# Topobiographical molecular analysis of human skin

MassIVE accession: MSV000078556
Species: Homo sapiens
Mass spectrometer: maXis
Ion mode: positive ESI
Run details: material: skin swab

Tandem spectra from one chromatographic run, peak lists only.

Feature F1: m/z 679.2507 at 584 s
[365.136, 999]
[337.103, 437]
[366.138, 215]
[338.108, 104]
[283.267, 47]
[361.239, 47]

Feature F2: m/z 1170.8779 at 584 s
[255.231, 999]
[309.278, 755]
[1170.875, 423]
[310.282, 254]
[1168.910, 185]
[283.264, 127]
[547.442, 114]
[282.251, 107]
[1166.831, 101]
[1085.767, 88]
[580.742, 85]
[111.118, 81]
[239.127, 81]
[109.098, 78]
[164.073, 78]
[171.099, 78]
[225.078, 78]
[274.108, 78]

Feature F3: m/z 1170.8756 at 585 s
[255.231, 999]
[309.277, 669]
[1170.884, 333]
[283.262, 265]
[256.234, 175]
[310.276, 129]
[281.243, 116]
[629.451, 116]
[975.731, 87]
[1167.863, 87]
[293.225, 84]
[1043.004, 84]
[323.295, 81]
[772.480, 81]
[1166.736, 81]
[183.214, 78]
[201.112, 78]
[323.241, 78]

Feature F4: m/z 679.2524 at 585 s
[365.134, 999]
[337.103, 556]
[366.137, 272]
[338.108, 106]
[283.260, 78]
[367.141, 54]
[676.602, 44]

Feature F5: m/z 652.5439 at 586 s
[337.104, 999]
[295.189, 247]
[338.105, 153]
[296.194, 114]
[256.234, 98]
[339.104, 91]
[183.101, 84]
[213.110, 83]
[278.183, 64]
[309.277, 63]
[198.132, 58]
[649.579, 58]
[307.258, 55]
[309.163, 55]
[649.501, 47]
[277.179, 45]
[170.125, 44]
[249.114, 44]

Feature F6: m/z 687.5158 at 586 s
[687.515, 999]
[309.280, 846]
[310.280, 626]
[307.263, 389]
[401.229, 233]
[684.558, 189]
[685.504, 177]
[283.253, 165]
[365.129, 160]
[308.268, 144]
[686.013, 144]
[395.371, 140]
[311.281, 136]
[411.357, 136]
[685.162, 136]
[403.243, 132]
[683.480, 124]
[599.455, 116]

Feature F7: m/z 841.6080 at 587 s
[839.139, 999]
[838.633, 992]
[841.614, 805]
[839.642, 626]
[173.154, 119]
[115.110, 110]
[175.131, 99]
[233.175, 88]
[117.089, 83]
[839.433, 69]
[830.121, 61]
[839.561, 54]
[429.289, 51]
[231.158, 44]
[365.136, 44]
[530.416, 44]
[830.623, 44]
[174.159, 43]

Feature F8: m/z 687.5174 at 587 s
[687.515, 999]
[309.277, 746]
[685.498, 546]
[401.232, 375]
[307.261, 234]
[684.499, 160]
[269.246, 152]
[684.614, 149]
[273.253, 134]
[310.279, 134]
[255.229, 130]
[684.953, 130]
[311.281, 126]
[256.233, 123]
[233.091, 119]
[686.017, 119]
[349.200, 115]
[109.098, 108]

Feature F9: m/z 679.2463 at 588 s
[365.135, 999]
[337.102, 562]
[366.137, 255]
[338.104, 114]
[379.247, 58]
[361.237, 57]

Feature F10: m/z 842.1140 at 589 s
[839.134, 999]
[838.635, 956]
[839.640, 678]
[842.114, 456]
[840.137, 255]
[115.112, 208]
[173.153, 137]
[280.262, 128]
[117.093, 125]
[682.631, 123]
[185.131, 121]
[664.618, 107]
[233.178, 84]
[262.248, 82]
[175.132, 78]
[289.241, 73]
[415.327, 73]
[219.982, 71]

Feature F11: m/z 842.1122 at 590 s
[839.136, 999]
[838.629, 757]
[842.116, 658]
[839.639, 584]
[173.152, 280]
[840.140, 219]
[664.622, 181]
[115.111, 150]
[682.635, 145]
[117.094, 129]
[365.136, 126]
[665.620, 112]
[175.134, 110]
[280.260, 101]
[262.254, 89]
[231.193, 86]
[384.379, 86]
[429.269, 80]

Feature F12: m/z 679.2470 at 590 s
[365.136, 999]
[337.104, 642]
[366.138, 276]
[338.107, 151]
[367.141, 45]
